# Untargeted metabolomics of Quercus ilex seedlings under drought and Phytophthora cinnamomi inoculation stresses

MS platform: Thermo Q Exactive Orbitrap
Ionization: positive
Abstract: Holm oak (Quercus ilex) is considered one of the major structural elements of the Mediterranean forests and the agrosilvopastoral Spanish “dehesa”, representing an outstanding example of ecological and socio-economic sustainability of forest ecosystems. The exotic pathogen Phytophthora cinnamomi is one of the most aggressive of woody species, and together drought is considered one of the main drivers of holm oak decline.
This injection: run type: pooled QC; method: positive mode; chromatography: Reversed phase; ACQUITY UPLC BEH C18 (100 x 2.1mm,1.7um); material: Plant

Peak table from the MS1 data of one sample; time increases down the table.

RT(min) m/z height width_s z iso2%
3.19 226.191 1.2e6 7 - -
3.20 102.091 5.0e6 5 1 -
3.22 192.065 3.1e6 4 - -
3.23 601.131 5.7e6 17 1 8
3.23 156.102 1.9e6 6 1 -
3.23 245.044 1.2e6 7 - -
3.24 206.175 2.3e6 5 1 -
3.24 234.206 1.6e6 5 1 -
3.24 539.186 1.4e6 7 1 -
3.26 135.117 6.6e6 5 1 -
3.26 211.130 2.7e6 5 1 -
3.26 188.164 1.5e6 5 - -
3.26 107.085 1.2e6 6 - -
3.27 465.157 9.1e5 6 1 -
3.29 157.083 2.5e6 5 - -
3.29 247.060 1.6e6 7 1 -
3.29 135.101 1.1e6 5 - -
3.30 361.110 3.6e6 6 1 -
3.30 227.125 2.4e6 6 1 -
3.30 169.122 1.8e6 6 1 -
3.30 151.111 9.1e5 6 - -
3.31 185.078 2.5e6 5 - -
3.31 753.165 9.4e5 4 1 -
3.31 356.154 8.5e5 6 - -
3.33 889.194 1.1e6 4 1 -
3.33 178.133 1.0e6 5 - -
3.33 167.070 9.9e5 13 - -
3.34 144.081 4.3e6 4 - -
3.34 333.115 2.5e6 5 1 14
3.34 437.107 1.5e6 8 1 -
3.34 161.107 1.0e6 4 - -
3.34 328.160 9.0e5 5 - -
3.36 251.089 4.6e6 5 1 -
3.36 127.111 1.1e6 6 - -
3.36 211.096 1.1e6 5 - -
3.36 229.107 9.9e5 5 - -
3.37 311.160 3.2e6 6 1 -
3.37 243.086 2.9e6 4 1 -
3.37 137.059 2.1e6 8 1 -
3.37 265.068 1.3e6 5 - -
3.38 391.102 1.3e6 6 1 -
3.41 149.012 4.1e6 31 - -
3.41 118.979 4.0e6 54 - -
3.41 134.996 3.3e6 15 - -
3.41 307.168 2.4e6 5 - -
3.41 377.141 2.3e6 5 - -
3.41 373.183 1.5e6 6 1 -
3.41 209.153 1.2e6 7 1 -
3.41 140.070 1.0e6 5 - -
3.41 722.173 9.5e5 9 2 -
3.41 429.209 9.4e5 5 1 -
3.41 368.227 8.4e5 5 - -
3.43 324.105 5.7e6 7 1 -
3.43 495.168 3.8e6 6 1 -
3.43 136.073 3.6e6 4 - -
3.43 427.120 1.1e6 5 - -
3.43 83.085 9.6e5 5 - -
3.44 374.144 5.0e6 3 1 -
3.44 87.080 4.3e6 42 - -
3.44 211.057 2.1e6 4 - -
3.44 593.128 1.5e6 7 - -
3.44 146.060 1.3e6 4 - -
3.44 158.081 1.1e6 5 - -
3.45 281.099 2.5e6 3 - -
3.45 347.181 1.8e6 5 - -
3.45 137.059 1.6e6 3 - -
3.45 408.049 1.4e6 7 - -
3.45 200.091 1.3e6 4 - -
3.45 411.089 1.2e6 6 - -
3.45 317.102 1.2e6 9 - -
3.45 402.154 1.1e6 5 1 -
3.45 151.111 9.9e5 7 - -
3.47 291.113 2.1e6 6 - -
3.47 291.054 1.1e6 4 - -
3.47 102.091 9.9e5 6 - -
3.48 121.065 2.8e6 6 - -
3.48 293.451 1.9e6 5 - -
3.48 288.749 1.9e6 5 - -
3.48 119.049 1.7e6 6 - -
3.48 603.146 1.5e6 4 1 -
3.48 600.139 1.1e6 5 2 -
3.48 359.130 1.0e6 7 - -
3.49 579.149 8.5e6 6 1 -
3.49 165.054 7.2e6 6 1 -
3.49 258.170 5.7e6 5 1 -
3.49 273.075 4.3e6 6 - -
3.49 111.044 2.8e6 57 - -
3.49 72.770 2.7e6 6 - -
3.49 455.098 2.4e6 6 2 -
3.49 391.010 2.3e6 6 1 28
3.49 634.076 2.1e6 6 1 -
3.49 503.190 1.7e6 4 1 -
3.49 151.039 1.7e6 7 - -
3.49 674.222 1.7e6 7 - -
3.49 135.044 1.4e6 6 - -
3.49 207.065 1.3e6 6 - -
3.49 427.101 1.3e6 4 - -
3.49 581.165 1.2e6 4 - -
3.49 235.093 1.2e6 4 - -
3.49 347.131 1.1e6 6 - -
3.49 336.143 1.1e6 6 - -
3.49 383.094 1.0e6 4 - -
3.49 354.117 9.9e5 4 - -
3.51 153.054 6.2e6 6 1 -
3.51 361.088 4.7e6 5 1 -
3.51 391.157 3.5e6 6 1 -
3.51 156.102 2.1e6 4 - -
3.51 629.186 1.9e6 3 1 -
3.51 375.038 1.4e6 6 - -
3.51 327.026 9.7e5 6 - -
3.51 181.049 9.5e5 7 - -
3.51 320.113 8.7e5 4 - -
3.51 376.024 8.5e5 6 - -
3.52 227.125 2.7e6 5 1 -
3.52 384.164 1.8e6 4 - -
3.52 173.984 1.5e6 144 - -
3.52 346.185 1.3e6 4 - -
3.52 187.132 1.1e6 5 - -
3.54 179.070 3.7e6 5 1 -
3.54 134.996 3.2e6 4 - -
3.54 132.958 2.9e6 269 - -
3.54 318.154 2.9e6 4 1 -
3.54 323.110 2.1e6 4 - -
3.54 285.094 1.2e6 4 - -
3.54 453.139 9.4e5 6 - -
3.55 331.102 2.9e6 4 1 -
3.55 137.059 2.8e6 6 1 -
3.55 261.130 1.8e6 6 1 -
3.55 137.071 1.2e6 4 - -
3.55 239.148 9.8e5 6 - -
3.56 203.127 1.5e6 5 - -
3.56 415.120 1.0e6 5 - -
3.56 243.120 9.2e5 5 - -
3.58 507.168 1.8e6 9 1 -
3.59 134.996 3.6e6 3 - -
3.59 395.144 2.1e6 4 1 -
3.59 163.075 2.0e6 6 1 -
3.59 361.110 1.9e6 5 1 -
3.59 227.091 1.2e6 5 - -
3.59 131.049 1.0e6 6 - -
3.59 175.119 8.9e5 9 - -
3.61 213.075 1.7e6 4 1 -
3.61 133.065 9.0e5 6 - -
3.61 374.144 8.4e5 4 - -
3.62 548.175 1.1e6 5 1 -
3.63 325.125 1.6e6 4 - -
3.63 435.147 1.2e6 5 1 -
3.63 193.086 9.2e5 7 - -
3.65 563.154 7.8e6 5 1 8
3.65 134.996 3.6e6 3 - -
3.65 581.164 3.5e6 5 1 7
3.65 213.112 3.0e6 4 - -
3.65 427.157 1.4e6 5 1 -
3.65 258.170 1.1e6 4 - -
3.66 189.052 2.3e6 3 - -
3.67 167.070 7.2e6 5 1 -
3.67 357.285 2.4e6 5 1 -
3.67 442.149 1.3e6 4 1 -
3.69 207.062 1.4e6 4 - -
3.69 389.141 1.2e6 4 - -
3.69 302.123 8.6e5 5 - -
3.70 429.209 2.7e6 5 1 -
3.70 151.111 1.3e6 8 - -
3.70 209.114 1.3e6 3 - -
3.70 227.125 1.2e6 4 - -
3.70 232.190 9.8e5 3 - -
3.70 133.101 9.4e5 5 - -
3.72 169.049 4.1e6 4 1 -
3.72 595.144 3.9e6 5 1 7
3.72 305.065 2.2e6 7 1 -
3.72 375.107 1.6e6 6 1 -
3.72 115.075 1.3e6 6 - -
3.72 165.091 1.2e6 5 - -
3.72 265.143 9.3e5 3 - -
3.73 134.996 3.7e6 5 - -
3.73 281.148 3.0e6 7 1 -
3.73 243.170 2.6e6 7 1 -
3.73 259.165 2.5e6 4 - -
3.73 342.175 2.2e6 3 - -
3.73 311.052 9.7e5 4 - -
3.73 207.101 9.5e5 4 - -
3.73 185.117 9.1e5 4 - -
3.74 209.081 3.7e6 4 1 -
3.74 227.091 3.7e6 5 1 -
3.74 425.105 3.6e6 4 1 -
3.74 420.149 3.1e6 4 1 -
3.74 385.112 2.0e6 4 - -
3.74 265.152 1.7e6 7 1 -
3.76 221.078 8.6e6 4 1 -
3.76 199.096 5.5e6 3 1 -
3.76 244.154 2.9e6 3 - -
3.76 107.049 2.3e6 4 - -
3.76 883.207 1.3e6 9 1 20
3.76 188.093 8.3e5 3 - -
3.77 294.178 2.5e6 4 - -
3.77 154.086 2.3e6 3 - -
3.77 162.055 2.0e6 4 - -
3.77 272.196 2.0e6 4 - -
3.77 351.104 1.3e6 5 - -
3.77 346.149 1.2e6 4 1 -
3.77 441.136 1.1e6 7 1 -
3.78 304.139 7.7e6 4 1 -
3.78 137.059 5.0e6 4 1 -
3.78 326.120 3.5e6 4 1 -
3.78 123.044 2.2e6 6 - -
3.78 267.156 2.0e6 5 - -
3.78 303.122 1.5e6 4 - -
3.78 262.201 1.4e6 3 - -
3.78 601.131 1.3e6 5 1 -
3.78 593.128 9.1e5 7 1 -
3.80 507.110 8.5e6 4 1 -
3.80 485.128 2.2e6 3 1 -
3.80 502.155 2.1e6 3 - -
3.80 457.191 1.2e6 4 - -
3.80 421.112 9.9e5 4 - -
3.80 267.083 8.4e5 5 - -
3.81 479.173 7.0e6 4 1 -
3.81 391.157 3.3e6 8 1 -
3.81 443.152 2.3e6 4 - -
3.81 191.143 1.8e6 7 1 -
3.81 165.054 1.4e6 4 - -
3.81 265.141 1.4e6 3 - -
3.81 349.090 1.3e6 7 - -
3.81 254.186 1.1e6 3 - -
3.81 345.115 1.1e6 3 - -
3.81 288.216 9.9e5 4 - -
3.81 521.162 9.7e5 4 - -
3.82 205.122 5.9e6 4 1 -
3.82 179.034 2.6e6 4 - -
3.82 223.132 2.5e6 4 1 -
3.82 463.156 2.1e6 4 - -
3.82 263.125 1.5e6 4 - -
3.82 213.112 1.2e6 4 - -
3.82 217.097 1.1e6 4 - -
3.82 183.065 8.9e5 4 - -
3.82 379.102 8.8e5 4 - -
3.84 147.044 2.3e6 5 - -
3.84 179.070 1.2e6 8 - -
3.85 199.057 4.5e6 4 - -
3.85 167.070 2.7e6 5 - -
3.85 229.107 2.1e6 4 - -
3.85 251.088 2.0e6 4 - -
3.85 211.096 1.6e6 4 - -
3.85 229.141 1.2e6 3 - -
3.85 131.070 1.2e6 4 - -
3.85 441.100 8.7e5 3 - -
3.87 427.120 1.4e6 3 - -
3.87 438.102 1.2e6 4 - -
3.87 271.117 1.1e6 3 - -
3.87 455.151 1.0e6 3 - -
3.88 261.087 1.0e6 4 - -
3.89 867.212 6.9e6 6 1 15
3.89 406.110 4.4e6 3 1 -
3.89 222.076 4.2e6 4 - -
3.89 211.130 2.9e6 4 - -
3.89 493.167 2.5e6 3 1 -
3.89 107.085 2.3e6 5 - -
3.89 317.101 2.3e6 5 1 -
3.89 227.125 2.2e6 4 - -
3.89 171.138 1.4e6 6 - -
3.89 185.117 1.2e6 7 - -
3.89 225.109 1.2e6 5 - -
3.89 371.167 1.1e6 5 - -
3.89 367.168 1.1e6 3 - -
3.89 187.133 1.0e6 4 - -
3.91 373.183 2.9e6 5 1 -
3.91 156.102 1.9e6 3 - -
3.91 515.172 8.4e5 5 - -
3.92 179.034 3.0e6 3 - -
3.93 315.071 5.5e6 5 1 -
3.93 429.209 4.2e6 4 1 -
3.93 134.996 4.0e6 7 - -
3.93 441.136 3.0e6 4 - -
3.93 209.114 2.6e6 4 - -
3.93 153.018 2.1e6 6 - -
3.93 288.217 1.8e6 3 - -
3.93 260.185 1.7e6 3 - -
3.93 225.148 1.2e6 5 - -
3.93 171.028 1.1e6 5 - -
3.93 181.049 1.0e6 5 - -
3.95 169.049 1.3e6 5 - -
3.95 469.131 1.0e6 5 - -
3.95 385.110 1.0e6 4 - -
3.95 472.144 8.6e5 5 - -
3.96 467.188 8.4e6 3 1 -
3.96 477.100 3.0e6 4 1 -
3.96 281.147 2.5e6 4 - -
3.96 462.233 2.2e6 3 1 -
3.96 259.165 1.8e6 4 - -
3.96 449.162 1.7e6 3 - -
3.96 194.102 1.6e6 4 - -
3.96 247.132 1.4e6 3 - -
3.96 427.195 1.3e6 3 - -
3.96 388.159 1.1e6 4 - -
3.98 731.160 6.3e6 4 1 11
3.98 131.070 5.0e6 4 - -
3.98 441.081 4.0e6 4 1 -
3.98 177.075 1.6e6 4 - -
3.98 404.133 1.3e6 3 1 -
3.98 158.117 8.6e5 7 - -
3.98 427.157 8.4e5 3 - -
4.00 185.081 7.0e6 3 - -
4.00 344.133 5.7e6 4 1 -
4.00 349.089 5.0e6 4 1 -
4.00 134.996 4.1e6 5 - -
4.00 581.165 3.3e6 4 1 -
4.00 347.133 1.6e6 4 - -
4.00 403.157 1.5e6 5 - -
4.00 451.122 1.4e6 4 - -
4.00 501.157 1.2e6 3 - -
4.00 167.067 1.2e6 4 - -
4.00 405.173 9.4e5 4 - -
4.00 279.159 9.1e5 6 - -
4.00 131.049 8.3e5 11 - -
4.02 135.117 6.9e6 4 1 -
4.02 439.122 4.1e6 7 1 -
4.02 421.112 2.4e6 4 - -
4.02 305.157 2.0e6 6 1 -
4.02 216.088 1.9e6 3 - -
4.02 461.105 1.8e6 4 - -
4.02 283.175 8.3e5 7 - -
4.03 281.099 9.0e6 4 - -
4.03 231.112 3.5e6 4 - -
4.03 147.044 2.8e6 7 1 -
4.03 259.117 2.3e6 4 - -
4.03 317.101 1.8e6 4 1 -
4.03 261.087 1.6e6 4 - -
4.03 474.217 1.3e6 4 - -
4.03 310.147 1.2e6 3 - -
4.03 167.070 1.2e6 5 - -
4.03 457.191 1.1e6 4 - -
4.03 304.175 1.1e6 3 - -
4.03 309.096 9.6e5 4 - -
4.04 521.183 1.7e6 4 - -
4.04 227.125 1.3e6 3 - -
4.06 193.086 4.1e6 4 - -
4.06 351.155 4.0e6 4 - -
4.06 204.159 3.1e6 4 - -
4.06 395.131 3.0e6 4 - -
4.06 358.112 2.5e6 3 - -
4.06 136.989 2.1e6 159 - -
4.06 403.102 2.1e6 3 - -
4.06 232.190 1.9e6 4 - -
4.06 649.212 1.2e6 7 1 -
4.06 485.128 1.0e6 3 - -
4.06 307.092 1.0e6 7 - -
4.06 161.059 9.0e5 3 - -
4.07 125.039 3.1e6 159 - -
4.07 151.111 2.8e6 5 1 -
4.07 391.157 1.5e6 3 - -
4.07 434.165 1.4e6 3 - -
4.07 133.101 1.4e6 5 - -
4.07 123.117 1.3e6 5 - -
4.07 373.183 1.1e6 5 - -
4.07 221.078 1.1e6 3 - -
4.07 381.115 9.7e5 3 - -
4.07 357.117 8.3e5 4 - -
4.09 209.114 4.8e6 4 1 -
4.09 293.029 4.1e6 3 1 -
4.09 184.096 2.1e6 4 - -
4.09 213.112 1.3e6 15 - -
4.09 93.070 1.2e6 4 - -
4.09 551.172 1.2e6 5 1 -
4.09 169.086 1.1e6 5 - -
4.10 731.159 2.7e6 3 1 -
4.10 438.102 2.5e6 3 - -
4.10 275.091 2.5e6 3 - -
4.10 385.146 1.6e6 4 - -
4.10 279.120 1.2e6 3 - -
4.10 421.167 9.4e5 3 - -
4.11 134.996 4.5e6 11 - -
4.11 165.091 2.7e6 4 - -
4.11 225.123 2.5e6 4 - -
4.11 221.117 1.3e6 3 - -
4.11 482.165 1.0e6 2 - -
4.11 232.154 8.4e5 3 - -
4.13 185.078 7.8e6 4 1 -
4.13 319.150 3.9e6 4 - -
4.13 182.081 3.3e6 3 - -
4.13 140.070 2.7e6 3 - -
4.13 501.157 2.4e6 4 1 -
4.13 449.162 1.9e6 4 - -
4.13 347.181 1.7e6 4 - -
4.13 284.112 1.4e6 3 - -
4.13 127.075 1.3e6 12 - -
4.13 496.202 1.2e6 4 - -
4.13 206.080 1.1e6 6 - -
4.13 160.133 9.4e5 3 - -
4.13 384.144 8.8e5 4 - -
4.14 398.201 7.0e6 3 1 -
4.14 219.062 3.6e6 4 - -
4.14 156.102 2.4e6 3 - -
4.14 481.167 1.9e6 3 - -
4.14 163.060 1.2e6 6 - -
4.14 426.233 9.2e5 3 - -
4.14 249.133 9.0e5 3 - -
4.15 325.125 2.2e6 3 - -
4.15 360.164 1.3e6 3 - -
4.15 365.120 1.3e6 3 - -
4.15 214.155 1.2e6 3 - -
